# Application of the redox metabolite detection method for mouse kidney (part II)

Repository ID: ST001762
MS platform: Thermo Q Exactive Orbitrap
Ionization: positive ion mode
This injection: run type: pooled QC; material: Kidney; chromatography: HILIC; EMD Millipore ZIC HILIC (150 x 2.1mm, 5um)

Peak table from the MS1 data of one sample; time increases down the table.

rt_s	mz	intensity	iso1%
670	182.081	2.0e5	-
670	291.118	1.8e5	-
670	749.105	1.6e5	-
670	90.091	1.5e5	-
670	391.146	1.4e5	-
670	506.006	1.3e5	-
670	569.201	1.3e5	-
670	505.085	1.3e5	-
670	616.050	1.2e5	-
670	402.077	1.2e5	-
670	295.150	1.2e5	-
670	131.118	9.5e4	-
670	136.076	9.3e4	-
670	143.107	9.0e4	-
670	128.107	8.4e4	-
670	193.143	8.1e4	-
672	305.181	5.2e5	-
672	347.167	4.4e5	-
672	373.046	4.0e5	-
672	307.150	3.4e5	-
672	247.165	2.2e5	-
672	375.114	2.1e5	-
672	310.169	1.9e5	-
672	402.021	1.9e5	-
672	448.167	1.7e5	-
672	315.166	1.2e5	-
672	151.096	9.5e4	-
674	467.042	4.6e5	21
674	766.065	3.6e5	-
674	283.018	2.9e5	-
674	401.119	2.3e5	-
674	82.675	1.4e5	-
674	237.196	1.3e5	-
674	82.674	1.2e5	-
674	421.335	1.1e5	-
674	213.160	6.9e4	-
676	187.000	8.4e5	-
676	104.135	6.3e5	-
676	261.037	5.9e5	-
676	104.079	5.6e5	-
676	261.155	3.8e5	-
676	392.166	3.1e5	-
676	278.063	2.7e5	-
676	148.114	2.5e5	-
676	243.026	2.3e5	-
676	225.016	2.2e5	-
676	127.039	1.7e5	-
676	342.091	1.7e5	-
676	208.982	1.4e5	-
676	325.143	1.3e5	-
676	182.084	1.3e5	-
676	98.984	1.2e5	-
676	171.100	9.7e4	-
676	207.005	9.5e4	-
676	100.076	9.2e4	-
679	399.224	3.7e5	-
679	235.128	3.1e5	-
679	277.087	3.0e5	-
679	606.132	2.6e5	-
679	140.995	1.7e5	-
679	471.059	1.7e5	-
679	139.018	1.3e5	-
679	311.164	1.2e5	-
679	275.135	1.1e5	-
679	317.146	1.0e5	-
679	253.103	8.5e4	-
681	105.104	9.3e5	-
681	483.015	6.0e5	12
681	320.108	5.7e5	-
681	465.052	3.3e5	-
681	352.117	2.9e5	-
681	84.044	2.9e5	-
681	104.096	2.0e5	-
681	104.118	2.0e5	-
681	234.144	1.7e5	-
681	298.052	1.6e5	-
681	124.059	1.5e5	-
681	488.191	1.4e5	-
681	227.115	1.4e5	-
681	104.092	1.3e5	-
681	259.140	1.2e5	-
681	260.076	1.2e5	-
681	130.086	1.0e5	-
681	86.060	9.5e4	-
681	391.182	9.0e4	-
683	299.085	1.0e6	12
683	385.208	5.0e5	-
683	234.077	2.1e5	-
683	669.161	2.1e5	-
683	315.058	2.1e5	-
683	519.170	2.0e5	-
683	306.129	1.8e5	-
683	244.071	1.8e5	-
683	384.093	1.6e5	-
683	495.060	1.1e5	-
683	210.196	1.1e5	-
683	541.152	1.1e5	-
683	162.099	1.0e5	-
683	241.154	7.5e4	-
685	370.073	1.0e6	13
685	145.097	8.7e5	-
685	104.135	5.4e5	-
685	128.071	5.2e5	-
685	249.144	2.3e5	-
685	325.143	1.9e5	-
685	123.040	1.8e5	-
685	447.347	1.1e5	-
685	451.049	1.1e5	-
685	129.139	8.4e4	-
687	146.165	9.1e5	-
687	507.123	6.7e5	-
687	263.087	5.3e5	-
687	634.112	4.5e5	40
687	537.099	4.1e5	-
687	399.144	3.6e5	-
687	228.196	3.2e5	-
687	281.030	1.9e5	-
687	321.051	1.7e5	-
687	529.105	1.4e5	-
687	274.139	1.4e5	-
687	416.203	1.4e5	-
687	335.135	1.3e5	-
687	346.126	1.3e5	-
687	243.061	1.2e5	-
687	349.083	1.1e5	-
687	260.196	9.2e4	-
687	189.135	9.1e4	-
687	537.600	8.7e4	-
687	148.097	7.3e4	-
687	338.341	6.7e4	-
689	233.124	1.0e6	7
689	104.078	4.7e5	-
689	306.093	1.7e5	-
689	553.168	1.4e5	-
689	689.048	1.4e5	-
689	249.071	1.3e5	-
689	297.122	1.3e5	-
689	402.162	1.2e5	-
689	343.033	1.2e5	-
689	328.075	1.2e5	-
689	575.151	1.1e5	-
689	174.040	1.0e5	-
689	415.046	9.6e4	-
689	322.047	9.4e4	-
689	246.001	8.5e4	-
689	250.051	8.4e4	-
689	177.087	8.1e4	-
689	273.119	8.0e4	-
689	135.080	7.9e4	-
690	746.217	1.4e5	-
691	192.050	7.4e5	-
691	332.109	3.8e5	-
691	333.084	3.1e5	-
691	287.037	3.1e5	-
691	385.015	2.3e5	-
691	165.087	2.2e5	-
691	307.161	2.2e5	-
691	104.120	1.5e5	-
691	114.066	1.4e5	-
691	308.091	8.1e4	-
691	147.168	7.2e4	-
691	204.123	6.9e4	-
694	405.127	3.3e5	-
694	314.095	1.3e5	-
694	350.119	1.2e5	-
694	122.071	1.1e5	-
694	198.097	9.7e4	-
694	143.081	7.0e4	-
694	399.250	6.7e4	-
694	229.058	6.7e4	-
696	262.139	9.1e5	14
696	191.102	6.9e5	-
696	287.135	5.8e5	-
696	355.019	3.1e5	-
696	269.116	1.8e5	-
696	365.160	1.2e5	-
696	421.335	1.2e5	-
696	213.084	1.0e5	-
696	364.098	9.3e4	-
696	300.191	9.0e4	-
696	238.155	6.6e4	-
698	290.146	6.2e5	-
698	200.164	1.5e5	-
698	688.972	1.4e5	-
698	168.990	1.4e5	-
698	177.039	8.6e4	-
698	262.907	8.2e4	-
698	403.232	7.6e4	-
698	164.930	7.0e4	-
698	208.191	6.8e4	-
698	213.160	6.7e4	-
699	746.134	8.8e4	-
700	265.111	8.3e5	16
700	156.948	7.8e4	-
700	139.050	6.8e4	-
700	355.259	6.8e4	-
702	304.161	4.5e5	-
702	247.140	3.5e5	-
702	132.102	2.7e5	-
702	253.103	1.0e5	-
705	486.202	2.1e5	23
705	276.155	1.5e5	-
705	221.149	9.9e4	-
707	590.090	1.8e5	-
707	385.005	9.1e4	-
709	635.141	8.1e5	21
709	292.042	1.9e5	-
709	307.124	1.8e5	-
709	577.091	1.7e5	18
709	322.077	1.6e5	-
709	363.023	1.2e5	-
709	651.108	9.4e4	-
709	657.124	8.5e4	-
709	275.016	6.7e4	-
709	370.098	6.6e4	-
711	316.161	6.7e5	10
711	711.127	3.1e5	28
711	669.079	2.3e5	23
711	249.071	2.2e5	-
711	484.277	1.8e5	-
711	733.109	1.5e5	-
711	689.208	1.4e5	-
711	308.081	1.2e5	-
711	296.998	1.1e5	-
711	755.090	8.7e4	-
711	619.167	8.7e4	-
711	278.032	7.9e4	-
711	338.155	6.8e4	-
713	710.221	4.8e5	-
713	487.156	4.1e5	21
713	828.257	2.6e5	-
713	262.888	2.5e5	-
713	684.256	1.6e5	34
713	710.508	1.5e5	-
713	814.147	1.4e5	-
713	621.820	1.4e5	-
713	544.457	1.4e5	-
713	621.068	1.4e5	-
713	993.707	1.2e5	-
713	407.269	8.3e4	-
713	347.072	8.0e4	-
713	195.959	8.0e4	-
715	710.078	7.0e5	-
715	709.792	6.0e5	-
715	142.938	5.1e5	-
715	710.364	3.7e5	-
715	621.570	3.4e5	-
715	621.194	2.7e5	58
715	709.649	2.5e5	-
715	308.091	1.7e5	-
715	164.920	1.5e5	-
715	278.572	1.2e5	-
715	225.071	1.2e5	-
715	218.974	8.4e4	-
715	517.429	8.2e4	-
715	278.861	7.3e4	-
715	208.045	7.1e4	-
715	240.142	6.9e4	-
715	384.077	6.9e4	-
718	444.031	8.0e5	14
718	621.319	4.5e5	-
718	621.444	4.4e5	-
718	320.108	1.5e5	-
718	827.755	1.2e5	238
718	172.116	1.0e5	-
720	556.138	9.3e5	22
720	337.171	2.0e5	-
720	466.014	1.7e5	-
720	302.146	1.5e5	-
720	398.923	6.7e4	-
722	215.016	5.9e5	-
722	578.120	1.7e5	-
722	304.079	1.5e5	-
722	230.990	1.1e5	-
722	226.180	8.0e4	-
722	327.096	7.6e4	-
722	612.057	6.8e4	-
722	317.149	6.7e4	-
724	180.086	2.7e5	-
724	505.069	2.2e5	-
724	827.922	2.1e5	-
724	399.144	1.9e5	-
724	188.176	1.3e5	-
724	181.990	1.2e5	-
724	993.506	1.1e5	-
724	230.096	8.5e4	-
724	236.998	8.0e4	-
724	160.133	7.9e4	-
724	240.170	7.8e4	-
726	709.935	5.6e5	-
726	322.992	2.6e5	-
726	229.032	1.7e5	-
726	362.985	1.5e5	-
726	164.103	1.2e5	-
728	828.424	2.0e5	-
728	230.027	1.4e5	-
728	828.590	1.4e5	-
728	442.959	1.4e5	-
728	221.983	9.6e4	-
728	384.967	8.1e4	-
728	404.250	7.8e4	-
728	458.923	7.1e4	-
730	746.469	8.1e4	-
731	464.941	2.8e5	14
731	278.974	2.0e5	-
731	217.028	1.8e5	-
731	499.951	1.3e5	-
731	220.925	1.1e5	-
731	476.935	1.0e5	-
731	376.124	9.1e4	-
731	381.079	8.9e4	-
731	232.043	8.9e4	-
731	340.187	7.3e4	-
731	679.900	7.3e4	-
731	333.140	7.2e4	-
733	301.152	3.0e5	12
733	296.985	2.6e5	-
733	640.045	2.4e5	23
733	320.001	2.0e5	-
733	363.924	1.7e5	-
733	246.001	1.4e5	-
733	376.951	1.2e5	-
733	189.123	1.0e5	-
733	214.032	8.9e4	-
733	348.151	8.0e4	-
733	398.934	7.9e4	-
733	477.969	7.3e4	-
733	662.027	7.2e4	-
735	464.081	6.7e5	15
735	234.077	6.0e5	-
735	142.948	4.0e5	-
735	206.152	2.4e5	21
735	606.084	2.2e5	28
735	486.063	1.4e5	-
735	259.939	1.4e5	-
735	628.067	7.6e4	-
735	304.023	7.5e4	-
737	375.224	4.1e5	17
737	411.187	4.0e5	20
737	280.092	3.9e5	-
737	203.052	2.6e5	-
737	188.115	2.1e5	23
737	415.219	1.6e5	-
737	505.069	1.5e5	-
737	147.113	1.5e5	-
737	175.119	1.3e5	-
737	318.967	1.1e5	-
739	250.051	2.5e5	-
739	261.121	1.3e5	-
741	406.146	3.1e5	-
741	400.145	9.4e4	-
741	295.951	8.5e4	-
741	428.128	7.4e4	-
744	429.198	4.4e5	21
744	371.604	2.9e5	35
744	283.957	1.2e5	-
744	324.158	7.8e4	-
744	343.912	7.2e4	-
746	742.202	3.1e5	-
746	205.154	9.9e4	-
746	764.184	6.9e4	-
748	627.201	5.6e5	21
748	116.107	1.4e5	-
748	649.183	9.6e4	-
749	744.200	9.8e4	-
750	112.087	5.5e5	-
755	266.966	1.6e5	-
757	799.321	3.3e5	-
757	341.003	2.9e5	-
757	799.412	2.1e5	-
757	358.030	8.8e4	-
759	732.795	3.9e5	-
759	976.279	1.5e5	-
759	246.181	1.0e5	-
761	732.711	5.1e5	-
761	676.272	3.2e5	-
761	676.349	1.9e5	-
761	976.057	1.8e5	98
761	879.051	1.6e5	-
761	793.678	8.0e4	-
761	794.771	6.7e4	-
763	798.774	9.3e5	-
763	732.294	9.3e5	96
763	799.139	6.8e5	-
763	798.683	4.8e5	-
763	878.552	3.3e5	-
763	676.195	3.0e5	-
763	732.127	2.4e5	-
763	675.964	1.4e5	-
763	306.075	1.2e5	-
763	209.128	1.1e5	-
765	799.048	1.0e6	-
765	810.598	6.8e5	-
765	743.048	4.7e5	-
765	422.036	4.4e5	-
765	676.117	3.3e5	-
765	878.651	3.1e5	-
765	798.592	2.4e5	-
765	976.167	2.2e5	-
765	878.451	1.7e5	155
